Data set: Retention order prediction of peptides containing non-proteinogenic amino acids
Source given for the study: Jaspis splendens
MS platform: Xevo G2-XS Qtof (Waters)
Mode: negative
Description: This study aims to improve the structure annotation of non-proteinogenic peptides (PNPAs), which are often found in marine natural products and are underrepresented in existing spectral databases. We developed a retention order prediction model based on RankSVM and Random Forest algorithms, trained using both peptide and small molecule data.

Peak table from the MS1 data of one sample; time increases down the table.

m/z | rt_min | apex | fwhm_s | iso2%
485.304 | 12.08 | 3.2e2 | 1 | -
198.864 | 12.09 | 3.8e2 | 1 | -
339.196 | 12.09 | 3.7e2 | 1 | -
117.929 | 12.09 | 2.6e2 | 1 | -
187.945 | 12.09 | 2.6e2 | 0 | -
99.934 | 12.09 | 2.2e2 | 2 | -
145.925 | 12.09 | 3.1e2 | 1 | -
713.182 | 12.10 | 4.5e2 | 2 | -
202.861 | 12.10 | 2.3e2 | 0 | -
112.985 | 12.10 | 4.7e2 | 1 | -
637.153 | 12.11 | 3.1e2 | 2 | -
182.988 | 12.11 | 2.6e2 | 1 | -
102.934 | 12.11 | 3.7e2 | 1 | -
184.859 | 12.11 | 3.6e2 | 1 | -
199.849 | 12.11 | 4.1e2 | 1 | -
228.862 | 12.11 | 3.2e2 | 2 | -
485.281 | 12.12 | 3.8e2 | 1 | -
713.168 | 12.12 | 2.4e2 | 1 | -
182.984 | 12.12 | 2.6e2 | 1 | -
201.851 | 12.12 | 2.6e2 | 1 | -
198.861 | 12.13 | 3.0e2 | 1 | -
199.857 | 12.13 | 2.6e2 | 1 | -
339.192 | 12.13 | 2.2e2 | 1 | -
116.933 | 12.13 | 5.9e2 | 1 | -
115.926 | 12.13 | 5.0e2 | 1 | -
485.291 | 12.13 | 2.7e2 | 1 | -
202.859 | 12.14 | 2.9e2 | 2 | -
339.197 | 12.14 | 2.4e2 | 1 | -
485.279 | 12.14 | 3.4e2 | 1 | -
98.939 | 12.15 | 4.1e2 | 2 | -
115.927 | 12.15 | 3.9e2 | 1 | -
713.182 | 12.15 | 3.5e2 | 2 | -
98.941 | 12.15 | 3.0e2 | 1 | -
99.933 | 12.15 | 3.1e2 | 2 | -
228.850 | 12.15 | 2.6e2 | 1 | -
637.142 | 12.15 | 2.5e2 | 1 | -
184.870 | 12.16 | 2.6e2 | 2 | -
325.177 | 12.16 | 4.5e2 | 1 | -
102.933 | 12.16 | 3.1e2 | 2 | -
182.986 | 12.16 | 3.2e2 | 1 | -
325.192 | 12.17 | 5.2e2 | 1 | -
184.858 | 12.17 | 4.6e2 | 1 | -
112.989 | 12.17 | 2.9e2 | 2 | -
145.926 | 12.17 | 2.3e2 | 2 | -
112.981 | 12.17 | 2.2e2 | 1 | -
184.867 | 12.17 | 3.5e2 | 1 | -
485.286 | 12.17 | 3.3e2 | 1 | -
228.851 | 12.17 | 4.1e2 | 1 | -
339.198 | 12.18 | 3.7e2 | 1 | -
182.990 | 12.18 | 3.5e2 | 2 | -
112.987 | 12.19 | 3.7e2 | 1 | -
228.856 | 12.19 | 3.2e2 | 1 | -
713.187 | 12.19 | 3.0e2 | 1 | -
485.293 | 12.19 | 3.3e2 | 1 | -
383.709 | 12.19 | 2.2e2 | 1 | -
145.934 | 12.19 | 2.2e2 | 1 | -
198.862 | 12.20 | 2.2e2 | 1 | -
199.853 | 12.20 | 3.8e2 | 1 | -
228.850 | 12.20 | 3.1e2 | 1 | -
339.204 | 12.20 | 3.1e2 | 1 | -
112.984 | 12.21 | 2.6e2 | 1 | -
98.941 | 12.21 | 3.4e2 | 1 | -
102.932 | 12.21 | 2.9e2 | 1 | -
201.870 | 12.21 | 2.8e2 | 2 | -
184.873 | 12.21 | 2.7e2 | 1 | -
714.190 | 12.21 | 2.3e2 | 1 | -
199.850 | 12.22 | 5.2e2 | 1 | -
144.933 | 12.22 | 2.5e2 | 1 | -
637.141 | 12.22 | 2.8e2 | 1 | -
102.932 | 12.22 | 4.5e2 | 1 | -
383.704 | 12.22 | 3.4e2 | 1 | -
116.936 | 12.22 | 4.0e2 | 1 | -
637.130 | 12.23 | 2.4e2 | 1 | -
713.179 | 12.23 | 4.0e2 | 1 | -
216.854 | 12.23 | 2.4e2 | 1 | -
202.857 | 12.23 | 2.6e2 | 3 | -
99.934 | 12.23 | 2.4e2 | 1 | -
117.926 | 12.23 | 3.1e2 | 2 | -
184.862 | 12.23 | 5.5e2 | 3 | -
187.945 | 12.24 | 2.4e2 | 1 | -
201.855 | 12.24 | 5.4e2 | 3 | -
199.856 | 12.24 | 3.8e2 | 1 | -
112.982 | 12.24 | 3.3e2 | 1 | -
98.937 | 12.24 | 3.3e2 | 5 | -
714.181 | 12.25 | 3.0e2 | 1 | -
199.847 | 12.25 | 4.5e2 | 1 | -
182.986 | 12.25 | 3.7e2 | 2 | -
485.285 | 12.26 | 3.4e2 | 1 | -
198.865 | 12.26 | 3.0e2 | 2 | -
228.865 | 12.26 | 2.2e2 | 2 | -
339.203 | 12.26 | 2.7e2 | 1 | -
112.985 | 12.26 | 5.8e2 | 3 | -
925.243 | 12.26 | 2.8e2 | 1 | -
339.196 | 12.27 | 3.2e2 | 1 | -
102.937 | 12.27 | 3.4e2 | 1 | -
99.933 | 12.27 | 2.2e2 | 1 | -
228.850 | 12.27 | 2.2e2 | 1 | -
326.194 | 12.27 | 2.4e2 | 0 | -
637.135 | 12.27 | 2.2e2 | 1 | -
234.820 | 12.27 | 2.2e2 | 0 | -
